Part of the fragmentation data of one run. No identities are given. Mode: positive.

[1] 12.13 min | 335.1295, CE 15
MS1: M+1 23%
	335.1315:100
	335.1252:35
	238.9894:30
	305.3052:28
	219.0500:24
	160.9148:23
	284.9078:19
	204.1112:17
	191.0201:16
	239.9703:16

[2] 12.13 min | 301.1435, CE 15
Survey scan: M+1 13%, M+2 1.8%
	301.1451:100
	269.7863:73
	194.0841:42
	142.0719:41
	103.0250:33
	170.1112:32
	91.0465:26
	243.1400:26
	135.1104:25
	245.1693:24

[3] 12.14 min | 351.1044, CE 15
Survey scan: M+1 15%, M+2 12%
	241.1968:100
	203.1768:75
	60.9456:67
	266.9992:54
	295.1365:49
	141.0058:48
	311.2030:42
	251.0383:37
	332.2120:37
	300.2960:34

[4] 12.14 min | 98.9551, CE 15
	71.9474:100

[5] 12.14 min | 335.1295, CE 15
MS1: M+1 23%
	335.1284:100
	276.1016:98
	330.7482:60
	157.0939:51
	149.0165:50
	293.1766:43
	265.1082:41
	93.0639:40
	276.0905:40
	195.1322:37

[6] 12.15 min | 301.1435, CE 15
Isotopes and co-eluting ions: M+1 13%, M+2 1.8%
	301.1457:100
	286.2242:59
	189.1226:20
	156.8848:20
	144.9757:18
	142.0715:17
	140.9891:16
	186.0313:16
	234.1001:15
	272.0537:15

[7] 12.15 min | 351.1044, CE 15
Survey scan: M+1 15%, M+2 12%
	119.0804:100
	267.1705:80
	164.8666:79
	141.0653:58
	184.9837:58
	197.9130:54
	162.8710:46
	255.1344:42
	327.1527:41
	162.8758:40

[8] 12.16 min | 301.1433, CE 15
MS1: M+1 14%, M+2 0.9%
	301.1430:100
	196.8724:39
	139.9678:29
	157.1001:29
	285.0341:28
	108.9128:26
	180.8150:26
	136.0838:26
	131.9321:26
	245.0772:25

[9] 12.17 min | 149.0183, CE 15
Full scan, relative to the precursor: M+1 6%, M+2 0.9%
	149.0173:100
	93.0273:51
	121.0248:22
	122.0226:18
	121.0206:13
	94.0321:10
	89.9279:10
	65.0312:9
	137.8950:9
	105.0637:8

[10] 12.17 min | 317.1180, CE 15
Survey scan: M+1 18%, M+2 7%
	178.9598:100
	219.9851:86
	220.9936:25
	122.9705:19
	150.9633:18
	304.1217:18
	286.2201:16
	291.9973:15
	107.0670:14
	303.1344:14

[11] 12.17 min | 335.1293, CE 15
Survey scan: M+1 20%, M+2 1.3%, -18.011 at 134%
	165.0946:100
	238.1594:95
	195.0911:82
	253.8651:82
	184.0299:77
	234.8277:77
	298.1283:56
	237.0218:54
	98.9665:48
	264.1709:46

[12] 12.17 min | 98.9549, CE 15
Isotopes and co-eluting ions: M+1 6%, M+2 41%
	89.6725:100
	85.4106:47
	82.6539:44

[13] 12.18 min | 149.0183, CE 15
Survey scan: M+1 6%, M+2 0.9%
	121.0215:100
	93.0273:58
	149.0179:49
	95.0537:22
	111.0721:17
	70.0960:13
	106.0582:13

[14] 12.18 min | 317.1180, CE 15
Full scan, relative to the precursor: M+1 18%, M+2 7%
	178.9623:100
	219.9892:80
	150.9647:73
	124.9668:54
	179.9634:53
	110.9686:50
	180.9530:47
	221.9797:45
	196.9521:42
	154.8661:36

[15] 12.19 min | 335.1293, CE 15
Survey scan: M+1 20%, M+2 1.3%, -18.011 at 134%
	335.1302:100
	297.2044:29
	164.8571:20
	295.1660:19
	321.1726:18
	156.9748:13
	170.0102:13
	219.0560:11
	161.1238:11
	172.9871:11

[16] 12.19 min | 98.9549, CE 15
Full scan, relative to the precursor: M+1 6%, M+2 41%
	92.5265:100

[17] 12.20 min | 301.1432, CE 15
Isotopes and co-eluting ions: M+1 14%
	301.1448:100
	128.0542:65
	129.0678:65
	156.0895:61
	127.0389:60
	231.8629:49
	107.0700:45
	159.1212:43
	52.9547:41
	170.8895:40

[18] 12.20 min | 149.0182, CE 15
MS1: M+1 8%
	149.0175:100
	121.0205:30
	86.9129:21
	93.0277:20
	96.0500:15
	65.0311:14
	120.9758:10
	121.0249:9
	94.0308:7
	121.0082:7

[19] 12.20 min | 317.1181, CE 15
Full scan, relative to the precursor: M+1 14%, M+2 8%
	286.2274:100
	178.9591:85
	157.1012:48
	195.1128:46
	175.9645:44
	122.9682:44
	215.1436:41
	219.1781:41
	150.9644:33
	145.0964:31

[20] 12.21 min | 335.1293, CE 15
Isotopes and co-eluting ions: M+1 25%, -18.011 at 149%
	83.9103:100
	335.1256:65
	295.1735:41
	183.8891:26
	162.8620:24
	279.8762:22
	112.9867:20
	108.0514:19
	320.2182:19
	252.8660:16

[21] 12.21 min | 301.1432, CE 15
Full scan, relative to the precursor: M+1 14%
	301.1445:100
	234.1147:21
	217.8834:17
	193.1156:17
	285.1303:17
	267.0001:15
	224.0443:15
	247.0510:14
	145.9046:12
	149.0378:12

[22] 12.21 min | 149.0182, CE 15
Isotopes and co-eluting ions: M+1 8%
	149.0183:100
	121.0231:76
	121.0179:70
	131.0416:48
	93.0267:48
	109.0693:46
	79.0485:28
	109.0964:25
	77.0327:19

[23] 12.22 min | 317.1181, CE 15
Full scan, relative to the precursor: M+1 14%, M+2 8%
	178.9582:100
	152.9605:62
	235.0222:52
	193.9758:47
	180.9551:41
	221.9838:40
	150.9648:37
	122.9659:30
	276.0515:28
	132.9008:25

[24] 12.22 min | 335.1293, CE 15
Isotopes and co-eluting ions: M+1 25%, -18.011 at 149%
	91.0459:100
	335.1270:74
	95.0796:70
	253.1066:49
	304.1159:33
	203.0569:31
	145.0992:30
	84.9499:29
	69.0632:28
	159.1103:27

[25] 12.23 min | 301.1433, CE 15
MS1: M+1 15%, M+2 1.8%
	301.1435:100
	155.0819:58
	163.1093:53
	294.3251:49
	167.1793:44
	257.2253:40
	289.1053:38
	142.1522:33
	119.0814:33
	220.2534:33

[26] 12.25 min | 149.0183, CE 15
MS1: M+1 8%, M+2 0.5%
	96.0485:100
	80.0428:98
	97.0637:69
	111.0722:64
	68.9046:50
	134.0634:47
	84.0735:43
	77.0325:34
	110.0632:34
	138.8773:31

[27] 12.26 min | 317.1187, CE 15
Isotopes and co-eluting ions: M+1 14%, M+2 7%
	250.0820:100
	115.0493:84
	179.0865:73
	95.0779:63
	190.0668:54
	173.1280:52
	127.9383:51
	151.0815:51
	178.9572:51
	153.0634:47

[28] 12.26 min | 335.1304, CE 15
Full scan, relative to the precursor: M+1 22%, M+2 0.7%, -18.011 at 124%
	219.1131:100
	182.9873:82
	247.2447:63
	304.0887:63
	254.8623:59
	90.9561:53
	192.1079:52
	131.0821:44
	217.1594:42
	253.9385:42

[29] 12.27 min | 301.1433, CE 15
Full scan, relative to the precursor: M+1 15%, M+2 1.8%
	286.2237:100
	213.0504:83
	231.1125:81
	267.1742:79
	123.1143:59
	220.8637:58
	147.1876:56
	195.0765:55
	159.1062:54
	205.0364:46

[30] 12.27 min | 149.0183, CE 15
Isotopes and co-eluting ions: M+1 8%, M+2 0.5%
	110.0640:100
	66.0357:93
	112.0833:93
	124.0832:86
	121.0243:84
	65.0325:74
	93.0249:71
	95.0350:67
	134.0875:60
	123.0283:57

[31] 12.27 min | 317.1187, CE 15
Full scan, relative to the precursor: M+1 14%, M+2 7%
	121.0590:100
	286.2192:74
	277.8241:56
	91.0486:51
	166.1157:36
	260.0637:35
	175.0923:34
	113.9861:32
	199.9731:31
	248.8487:25

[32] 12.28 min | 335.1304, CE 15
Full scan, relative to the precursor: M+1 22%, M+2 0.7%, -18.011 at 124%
	304.0961:100
	330.1856:81
	175.1064:62
	191.0607:59
	84.9396:52
	122.0681:52
	204.1088:51
	162.9669:48
	182.9902:48
	105.0634:46

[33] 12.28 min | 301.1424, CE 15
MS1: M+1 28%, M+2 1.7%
	107.0453:100
	181.0243:100
	205.8766:88
	276.1123:84
	89.0471:80
	139.1762:74
	285.1762:73
	244.2624:61
	106.8894:60
	119.0766:60

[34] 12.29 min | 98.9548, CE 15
	59.3082:100
	85.3535:47

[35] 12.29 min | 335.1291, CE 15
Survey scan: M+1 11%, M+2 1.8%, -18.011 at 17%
	335.1256:100
	164.8595:95
	167.0762:85
	308.0687:85
	151.1060:83
	261.0636:83
	171.0808:81
	296.3366:76
	303.3040:76
	294.1581:74

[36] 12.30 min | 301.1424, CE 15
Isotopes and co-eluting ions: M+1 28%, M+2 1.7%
	256.0360:100
	157.0463:82
	266.0359:82
	286.2274:66
	167.9815:65
	122.0534:63
	187.9923:61
	256.0164:61
	167.0861:60
	117.0657:56

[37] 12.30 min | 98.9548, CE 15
	78.3184:100

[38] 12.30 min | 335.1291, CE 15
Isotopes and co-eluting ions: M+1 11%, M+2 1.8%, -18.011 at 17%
	151.1426:100
	139.1040:72
	321.2986:71
	335.1325:65
	97.0573:59
	162.8606:49
	260.1549:48
	97.0948:38
	321.2825:38
	156.9752:34

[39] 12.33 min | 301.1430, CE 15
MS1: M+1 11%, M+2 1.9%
	286.2168:100
	145.0979:54
	235.1584:49
	245.0693:41
	282.1890:40
	216.1438:39
	157.0972:37
	242.2019:37
	234.1016:34
	139.8604:32

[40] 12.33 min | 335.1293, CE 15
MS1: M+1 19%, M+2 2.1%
	143.9820:100
	216.2366:82
	233.0472:57
	252.8584:47
	132.0815:45
	138.1236:45
	253.1054:44
	291.2490:40
	138.0478:39
	209.1854:33

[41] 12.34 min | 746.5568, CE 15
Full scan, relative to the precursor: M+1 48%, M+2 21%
	227.1993:100
	746.5564:34
	228.2027:12
	729.5320:5
	178.9979:4
	359.2852:4
	429.3459:3
	87.0382:3
	477.3253:3
	611.0511:2

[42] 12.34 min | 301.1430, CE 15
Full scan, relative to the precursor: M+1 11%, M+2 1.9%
	286.2301:100
	246.1888:73
	149.0900:72
	286.2138:53
	128.8698:52
	180.0903:49
	260.0985:48
	203.0843:43
	147.0836:42
	119.0805:40

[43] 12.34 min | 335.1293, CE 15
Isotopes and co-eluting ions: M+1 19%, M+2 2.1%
	335.1299:100
	160.0746:37
	191.1735:37
	139.1092:30
	223.0226:28
	159.0974:20
	95.0800:20
	179.0271:20
	183.0875:18
	165.0650:18

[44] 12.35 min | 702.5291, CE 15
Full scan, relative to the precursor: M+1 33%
	227.1992:100
	702.5292:34
	228.2029:19
	685.5045:6
	686.5033:4
	687.5063:3
	685.4861:3
	356.2744:3
	229.2060:3
	507.5514:2

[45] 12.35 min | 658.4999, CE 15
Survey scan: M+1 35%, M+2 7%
	227.1989:100
	228.2028:20
	658.4973:8
	658.5081:7
	641.4742:4
	641.4601:3
	151.1253:1
	89.0533:1
	643.4753:1
	167.7892:1

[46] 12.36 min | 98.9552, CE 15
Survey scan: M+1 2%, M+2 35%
	94.3709:100

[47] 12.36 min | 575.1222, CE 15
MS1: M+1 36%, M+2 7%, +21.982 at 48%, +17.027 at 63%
	575.1220:100
	481.0724:8
	227.0821:6
	343.0792:6
	481.0827:5
	299.0491:4
	419.1082:4
	482.0764:3
	226.0780:3
	387.0266:3

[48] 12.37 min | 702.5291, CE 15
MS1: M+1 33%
	227.1989:100
	702.5270:31
	228.2021:12
	685.4988:11
	686.5089:5
	133.0801:2
	271.2244:2
	229.2041:2
	687.4938:2
	197.9835:2

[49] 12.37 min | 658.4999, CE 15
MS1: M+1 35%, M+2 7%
	227.1982:100
	228.2004:14
	658.4983:12
	641.4713:7
	642.4799:3
	642.4639:2
	89.0525:2
	229.2098:1
	177.1061:1

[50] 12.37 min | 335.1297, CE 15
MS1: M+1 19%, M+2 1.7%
	335.1285:100
	187.1070:73
	120.0829:61
	115.0508:60
	161.0765:54
	94.0594:50
	321.3197:47
	199.8708:45
	236.1226:45
	149.0379:42

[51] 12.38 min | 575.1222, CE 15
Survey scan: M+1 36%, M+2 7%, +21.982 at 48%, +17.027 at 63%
	575.1213:100
	481.0736:8
	215.0235:6
	419.1143:6
	307.0560:4
	227.0834:3
	405.0368:3
	310.9880:3
	325.0651:3
	277.1394:3

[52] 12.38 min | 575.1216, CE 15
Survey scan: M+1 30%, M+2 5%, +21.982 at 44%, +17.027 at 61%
	575.1224:100
	481.0749:8
	419.1135:8
	215.0247:6
	344.0813:5
	369.0197:3
	141.0625:3
	325.0662:3
	231.0154:3
	216.0859:2

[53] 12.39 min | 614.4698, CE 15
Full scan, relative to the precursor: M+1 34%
	227.1986:100
	228.2021:20
	614.4684:7
	597.4390:5
	575.1160:3
	598.4503:2
	359.2813:1

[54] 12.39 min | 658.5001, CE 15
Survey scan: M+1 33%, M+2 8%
	227.1991:100
	228.2022:11
	658.4998:11
	641.4716:6
	642.4652:4
	311.3028:2
	642.4833:2
	459.2980:1
	575.1209:1
	415.2661:1

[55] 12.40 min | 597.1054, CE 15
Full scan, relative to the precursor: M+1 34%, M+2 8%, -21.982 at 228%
	597.1046:100
	227.1987:16
	298.6748:3
	101.0175:2
	228.2029:2
	289.1005:2
	472.1303:1
	466.6512:1
	585.0221:1
	356.2323:1

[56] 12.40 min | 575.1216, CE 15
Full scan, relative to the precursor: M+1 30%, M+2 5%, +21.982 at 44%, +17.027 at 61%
	575.1218:100
	481.0720:9
	419.1124:5
	231.0216:5
	500.0868:4
	310.9914:3
	233.0332:3
	463.0586:3
	152.0539:3
	420.1147:2

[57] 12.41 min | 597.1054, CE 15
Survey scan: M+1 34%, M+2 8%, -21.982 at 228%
	597.1058:100
	227.2005:20
	228.2038:3
	265.1104:2
	474.2222:2
	507.3000:2
	580.2635:2
	301.1684:1
	281.0958:1
	292.9579:1

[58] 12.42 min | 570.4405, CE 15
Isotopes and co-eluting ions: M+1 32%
	227.1989:100
	228.2028:12
	570.4400:5
	553.4128:4
	229.2013:2
	554.4180:1
	221.1335:1
	89.0537:1

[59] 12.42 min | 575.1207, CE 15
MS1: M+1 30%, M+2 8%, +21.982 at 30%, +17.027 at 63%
	575.1199:100
	419.1133:10
	481.0715:8
	231.0195:7
	226.0775:4
	405.0345:4
	420.1126:4
	227.0807:4
	325.0682:3
	228.0841:3

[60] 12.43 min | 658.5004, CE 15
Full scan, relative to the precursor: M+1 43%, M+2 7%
	227.1980:100
	337.0809:18
	658.4915:17
	228.2014:13
	658.5090:8
	641.4703:6
	643.5701:5
	89.0527:5
	164.0874:4
	546.1317:4

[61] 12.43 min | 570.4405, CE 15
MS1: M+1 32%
	227.1989:100
	228.2023:16
	553.4150:4
	570.4407:4
	553.4037:2
	133.0810:2
	95.0800:2
	554.4135:1
	229.2074:1
	85.0955:1

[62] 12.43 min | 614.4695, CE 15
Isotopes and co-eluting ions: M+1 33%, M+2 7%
	227.1991:100
	228.2025:12
	597.4479:3
	575.1250:3
	614.4775:3
	89.0534:2
	221.1351:2
	249.9487:2
	359.2774:2
	271.2291:1

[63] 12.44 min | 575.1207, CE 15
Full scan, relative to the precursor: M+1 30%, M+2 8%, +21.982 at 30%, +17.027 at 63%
	575.1246:100
	481.0738:12
	419.1137:8
	289.0411:5
	249.0338:5
	558.5715:5
	499.0848:4
	294.9940:4
	222.0093:4
	169.0568:3

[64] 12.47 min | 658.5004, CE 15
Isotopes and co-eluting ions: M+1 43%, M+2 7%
	227.2018:100
	227.1953:80
	658.5080:24
	658.4923:16
	138.9828:14
	575.1200:13
	299.1326:12
	206.7566:10
	517.2484:10
	378.8019:9

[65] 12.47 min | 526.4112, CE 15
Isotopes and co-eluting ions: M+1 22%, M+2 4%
	227.1997:100
	228.1987:13
	228.2061:7
	509.3806:5
	233.8710:3
	210.0494:3
	269.1435:3
	523.0450:2
	446.8298:2
	76.1080:2

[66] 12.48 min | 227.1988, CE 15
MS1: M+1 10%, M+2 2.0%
	227.2005:100
	128.0570:25
	158.9745:25
	134.0898:23
	102.0821:22
	142.0704:21
	224.0374:21
	209.1380:20
	173.0792:19
	130.9709:19

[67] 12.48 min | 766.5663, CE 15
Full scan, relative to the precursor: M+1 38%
	766.5671:100
	749.5372:19
	133.0812:17
	247.2082:11
	291.2267:9
	750.5476:8
	147.0752:8
	751.0490:5
	617.9374:5
	248.2067:5

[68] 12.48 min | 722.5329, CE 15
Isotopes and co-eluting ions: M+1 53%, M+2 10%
	722.5372:100
	271.1708:13
	291.2339:12
	247.2046:12
	705.4941:11
	133.0779:9
	89.0539:9
	706.5245:7
	121.0588:6
	444.4028:6

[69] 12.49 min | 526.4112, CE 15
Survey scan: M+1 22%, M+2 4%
	227.1996:100
	228.1997:13
	228.2061:9
	398.2345:8
	229.2060:4
	345.0270:4
	241.0825:3
	269.1472:3
	437.2375:3
	81.0624:2

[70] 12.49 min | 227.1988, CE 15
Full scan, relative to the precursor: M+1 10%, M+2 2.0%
	227.2001:100
	155.0750:20
	180.0750:13
	173.0642:12
	175.9981:11
	165.1233:10
	129.0653:8
	151.0377:8
	186.0957:8
	145.0939:7

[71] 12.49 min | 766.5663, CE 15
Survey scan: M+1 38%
	766.5562:100
	766.5756:96
	750.5446:53
	291.2329:48
	247.2042:38
	749.5277:31
	701.9523:25
	207.1356:21
	177.1078:20
	533.2902:19

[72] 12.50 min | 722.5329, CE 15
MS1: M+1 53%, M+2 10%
	722.5343:100
	705.5067:33
	247.2024:10
	89.0524:9
	177.1076:9
	291.2361:8
	439.3081:8
	309.1983:8
	707.5379:8
	133.0810:7

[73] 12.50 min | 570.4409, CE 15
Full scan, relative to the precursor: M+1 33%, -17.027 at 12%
	227.1995:100
	228.2039:25
	553.4187:7
	554.4162:6
	228.2094:6
	359.2868:5
	229.2042:4
	81.0666:4
	430.2715:4
	177.1091:3

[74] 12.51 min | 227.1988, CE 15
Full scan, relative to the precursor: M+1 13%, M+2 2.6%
	227.1973:100
	147.1534:26
	200.9381:25
	181.0949:25
	177.1161:23
	100.0855:23
	64.9972:22
	211.0990:22
	194.1139:21
	70.9801:19

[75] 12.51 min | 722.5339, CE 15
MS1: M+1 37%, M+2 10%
	722.5371:100
	291.2317:27
	705.5084:24
	121.0602:17
	247.2079:12
	535.3335:11
	470.7043:11
	573.3561:9
	292.2404:8
	707.5265:8

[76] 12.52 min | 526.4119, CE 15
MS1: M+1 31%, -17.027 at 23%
	227.1985:100
	228.2026:15
	382.6953:4
	283.2708:4
	255.2323:3
	283.1092:3
	229.2055:2
	132.0398:2
	288.0739:2
	377.3839:2

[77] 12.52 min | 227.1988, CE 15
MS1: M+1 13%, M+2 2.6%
	227.1983:100
	109.0244:22
	91.0509:16
	131.0766:15
	146.0672:14
	142.9780:13
	173.0648:12
	127.0497:12
	187.0822:11
	215.0811:10

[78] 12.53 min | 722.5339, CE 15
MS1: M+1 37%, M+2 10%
	722.5374:100
	722.5267:51
	84.0470:30
	247.2030:23
	291.2291:19
	335.2611:15
	705.4952:12
	220.8307:11
	88.0393:11
	135.0774:9

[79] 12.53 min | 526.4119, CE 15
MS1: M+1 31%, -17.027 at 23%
	227.1993:100
	228.2032:9
	408.8015:6
	285.8355:4
	284.2719:3
	275.9466:3
	318.7955:3
	152.0608:3
	398.2264:3
	403.2384:3

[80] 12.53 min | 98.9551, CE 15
	56.0457:100
	72.8663:82
	70.1329:80

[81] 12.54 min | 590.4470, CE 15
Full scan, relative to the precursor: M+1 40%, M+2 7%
	575.1233:100
	576.1274:48
	121.0581:20
	247.2033:17
	590.4458:16
	133.0808:12
	574.4231:11
	573.4191:11
	77.0320:9
	481.0740:9

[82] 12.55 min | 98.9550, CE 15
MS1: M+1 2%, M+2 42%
	57.4833:100

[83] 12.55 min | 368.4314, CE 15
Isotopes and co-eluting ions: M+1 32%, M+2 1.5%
	368.4302:100
	327.0898:5
	158.0673:3
	165.0679:2
	266.9952:2
	269.3054:2
	250.9691:2
	295.1974:2
	166.0754:2
	326.9726:2

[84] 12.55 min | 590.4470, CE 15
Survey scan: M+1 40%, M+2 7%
	575.1236:100
	576.1249:39
	573.4186:38
	590.4459:22
	291.2344:16
	481.0765:10
	85.0946:9
	419.1133:9
	483.0859:7
	87.0365:6

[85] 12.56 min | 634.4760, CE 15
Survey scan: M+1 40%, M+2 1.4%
	634.4755:100
	121.0586:57
	247.2036:35
	291.2293:27
	618.4383:24
	617.4557:18
	91.0493:18
	134.0972:16
	283.2630:16
	147.0764:15

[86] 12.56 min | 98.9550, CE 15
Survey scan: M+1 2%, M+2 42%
	59.0281:100

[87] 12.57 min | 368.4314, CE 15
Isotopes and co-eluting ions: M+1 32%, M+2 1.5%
	368.4321:100
	329.1788:2
	360.4021:2
	295.1714:1
	101.0538:1
	201.1635:1
	154.0686:1
	166.0902:1
	361.3095:1
	192.1354:1

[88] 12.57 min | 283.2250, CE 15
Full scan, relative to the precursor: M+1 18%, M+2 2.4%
	283.2259:100
	157.0833:81
	172.8611:55
	117.9528:46
	184.1106:41
	115.9586:39
	257.0620:32
	252.0386:31
	203.0303:30
	225.1281:28

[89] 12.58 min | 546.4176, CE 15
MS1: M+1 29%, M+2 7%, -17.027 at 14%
	529.3891:100
	247.2045:76
	291.2338:57
	530.3951:42
	403.2397:32
	546.4164:26
	113.0528:22
	418.3478:19
	418.3385:19
	89.0527:19

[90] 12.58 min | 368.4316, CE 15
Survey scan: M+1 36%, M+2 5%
	368.4315:100
	296.7618:3
	216.0300:3
	327.0811:3
	293.2473:2
	215.1765:2
	117.0318:2
	153.0618:1
	265.0210:1
	188.9313:1

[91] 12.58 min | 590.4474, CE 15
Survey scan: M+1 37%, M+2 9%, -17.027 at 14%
	575.1196:100
	576.1244:27
	590.4467:27
	573.4152:21
	247.2059:16
	291.2310:13
	291.2373:10
	147.0763:9
	573.4282:9
	153.0669:8

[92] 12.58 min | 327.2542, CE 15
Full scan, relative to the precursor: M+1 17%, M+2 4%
	327.2553:100
	187.1072:65
	171.0755:18
	228.0955:15
	152.0592:15
	129.0654:14
	172.0804:9
	233.0327:8
	105.0627:8
	188.1091:7

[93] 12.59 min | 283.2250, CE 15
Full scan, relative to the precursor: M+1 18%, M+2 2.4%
	174.8573:100
	241.0663:89
	283.2260:89
	184.1092:55
	170.0910:45
	215.8882:40
	121.0608:33
	198.1261:33
	213.0356:32
	156.0747:30

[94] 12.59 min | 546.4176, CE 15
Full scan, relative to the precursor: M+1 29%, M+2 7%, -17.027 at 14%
	89.0525:100
	291.2303:81
	165.0876:77
	529.3840:72
	247.2028:62
	121.0592:57
	529.3954:57
	403.2437:56
	93.0640:54
	546.4167:52

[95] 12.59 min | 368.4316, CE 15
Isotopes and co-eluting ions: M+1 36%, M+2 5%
	368.4323:100
	331.2296:4
	122.0637:4
	271.2140:4
	327.0786:3
	93.0639:2
	121.0588:2
	353.3274:2
	298.1038:2
	327.9773:2

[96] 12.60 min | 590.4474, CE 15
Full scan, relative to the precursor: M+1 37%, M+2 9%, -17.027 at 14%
	575.1208:100
	576.1175:27
	576.1290:19
	573.4153:15
	133.0799:13
	590.4440:12
	247.2067:12
	291.2297:9
	189.1212:8
	573.4275:7

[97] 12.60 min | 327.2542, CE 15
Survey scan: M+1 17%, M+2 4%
	327.2552:100
	187.1099:44
	213.1232:25
	152.0577:18
	171.0801:11
	227.1434:10
	75.0202:10
	285.2257:10
	171.0755:9
	199.1056:8

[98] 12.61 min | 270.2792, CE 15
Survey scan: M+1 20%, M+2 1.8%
	270.2776:100
	158.1472:22
	158.1517:20
	131.0807:18
	140.0854:17
	242.0696:17
	241.0673:16
	69.0534:14
	118.8621:13
	117.0628:13

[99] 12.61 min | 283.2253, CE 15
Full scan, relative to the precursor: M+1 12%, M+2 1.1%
	241.0663:100
	155.0641:71
	170.0908:69
	283.2226:67
	170.0953:57
	168.0741:44
	211.1454:40
	184.0322:36
	186.0940:35
	241.0313:34

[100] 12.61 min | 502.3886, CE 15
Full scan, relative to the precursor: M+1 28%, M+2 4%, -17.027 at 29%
	133.0807:100
	486.3663:90
	359.2152:77
	291.2361:71
	376.1754:56
	485.3506:54
	135.0735:49
	136.9854:48
	165.0877:43
	209.1139:43

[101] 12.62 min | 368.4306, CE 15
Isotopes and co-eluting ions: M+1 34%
	368.4324:100
	283.2588:6
	135.1123:6
	333.7347:5
	175.0125:4
	165.0878:4
	252.9521:4
	328.2094:4
	327.0863:4
	327.2245:4

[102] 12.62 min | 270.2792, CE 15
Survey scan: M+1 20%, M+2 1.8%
	270.2805:100
	158.1507:41
	241.0647:33
	197.0359:31
	184.0308:28
	225.0384:24
	107.0787:20
	159.1116:16
	189.1236:16
	109.0715:15

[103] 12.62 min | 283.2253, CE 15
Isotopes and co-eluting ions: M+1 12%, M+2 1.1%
	157.0878:100
	184.0306:65
	283.2244:58
	176.8543:44
	169.8622:37
	184.1109:37
	199.1095:36
	185.0376:35
	250.0419:31
	188.1910:30

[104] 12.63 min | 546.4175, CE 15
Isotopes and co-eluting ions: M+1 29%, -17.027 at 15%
	85.0947:100
	529.3868:82
	530.3838:58
	133.0809:56
	89.0538:53
	77.0314:43
	254.1405:41
	300.7670:41
	418.3409:41
	191.1446:37

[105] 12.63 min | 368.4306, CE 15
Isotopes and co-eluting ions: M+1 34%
	368.4306:100
	331.2284:9
	223.1467:4
	93.0647:3
	311.2849:3
	237.2365:2
	165.0859:2
	283.2622:2
	360.1801:2
	217.1582:2

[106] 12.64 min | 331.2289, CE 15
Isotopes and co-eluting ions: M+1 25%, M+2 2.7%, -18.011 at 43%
	331.2281:100
	167.0423:40
	169.8328:34
	210.7659:31
	167.0168:30
	183.1626:29
	204.9176:27
	131.0116:25
	188.9014:24
	240.0726:24

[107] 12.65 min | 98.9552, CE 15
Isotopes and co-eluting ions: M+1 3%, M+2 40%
	74.3700:100

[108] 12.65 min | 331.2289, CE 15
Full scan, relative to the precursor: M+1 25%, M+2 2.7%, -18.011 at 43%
	331.2267:100
	233.8365:37
	151.1076:30
	276.1656:28
	177.0873:25
	307.2065:23
	159.1131:21
	247.8743:21
	253.1936:17
	255.1318:16

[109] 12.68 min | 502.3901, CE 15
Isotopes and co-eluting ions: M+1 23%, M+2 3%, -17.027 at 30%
	197.0969:100
	121.0585:67
	142.9595:50
	90.0567:49
	430.3125:43
	165.0526:39
	225.1168:27
	306.2519:27
	122.0614:26
	291.2342:25

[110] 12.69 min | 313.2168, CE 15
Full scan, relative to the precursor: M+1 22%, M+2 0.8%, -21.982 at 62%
	193.1026:100
	117.0648:91
	133.0969:78
	138.0647:73
	271.0798:64
	226.8886:63
	224.1513:60
	91.0463:58
	140.8720:58
	229.0067:57

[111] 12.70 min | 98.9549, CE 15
	79.0350:100
	87.9984:96
	96.9556:65
	94.0360:63
	58.0242:57
	90.9069:56
	82.0337:53
	63.9775:40
	72.8906:33
	78.9922:32

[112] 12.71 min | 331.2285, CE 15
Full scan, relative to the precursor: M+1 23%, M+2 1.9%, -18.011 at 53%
	331.2253:100
	196.9011:62
	91.0508:46
	309.0064:39
	287.2202:36
	233.8304:35
	302.1501:34
	267.8401:30
	186.8642:27
	143.8578:26

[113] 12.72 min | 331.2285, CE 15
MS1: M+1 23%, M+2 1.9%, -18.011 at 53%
	141.0612:100
	331.2288:92
	168.8610:84
	296.0245:75
	215.1245:66
	250.8604:61
	186.8620:58
	302.1100:53
	107.0798:51
	193.0060:48

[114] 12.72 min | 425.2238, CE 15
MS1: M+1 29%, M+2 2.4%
	425.2247:100
	365.2004:45
	227.0707:39
	208.8053:32
	302.8020:30
	395.2529:26
	234.0679:24
	311.2216:23
	135.0282:22
	355.2284:21

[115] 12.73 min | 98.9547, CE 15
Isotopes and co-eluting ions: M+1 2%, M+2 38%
	94.8727:100
	61.9446:62
	51.0010:56
	65.0544:56
	52.0272:44
	97.1156:37
	78.9824:36
	51.0249:34
	66.9752:34
	58.0237:29

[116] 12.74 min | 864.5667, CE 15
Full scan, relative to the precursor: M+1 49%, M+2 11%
	864.5726:100
	847.5352:35
	105.0661:27
	848.5492:18
	89.0541:17
	251.1443:16
	734.2344:14
	177.1131:13
	539.9815:13
	374.2180:10

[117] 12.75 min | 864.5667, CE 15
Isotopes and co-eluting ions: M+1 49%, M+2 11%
	864.5674:100
	102.0584:29
	147.0759:26
	648.5953:25
	329.1880:22
	847.5346:21
	848.5636:19
	706.1060:17
	762.5134:14
	588.3578:13

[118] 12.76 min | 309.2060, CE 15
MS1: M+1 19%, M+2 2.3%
	309.2067:100
	175.1038:33
	115.0521:23
	304.1865:23
	65.0327:22
	206.1021:22
	246.1416:21
	128.1026:19
	183.8883:18
	221.1466:18

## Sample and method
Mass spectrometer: Waters SYNAPT G2-S
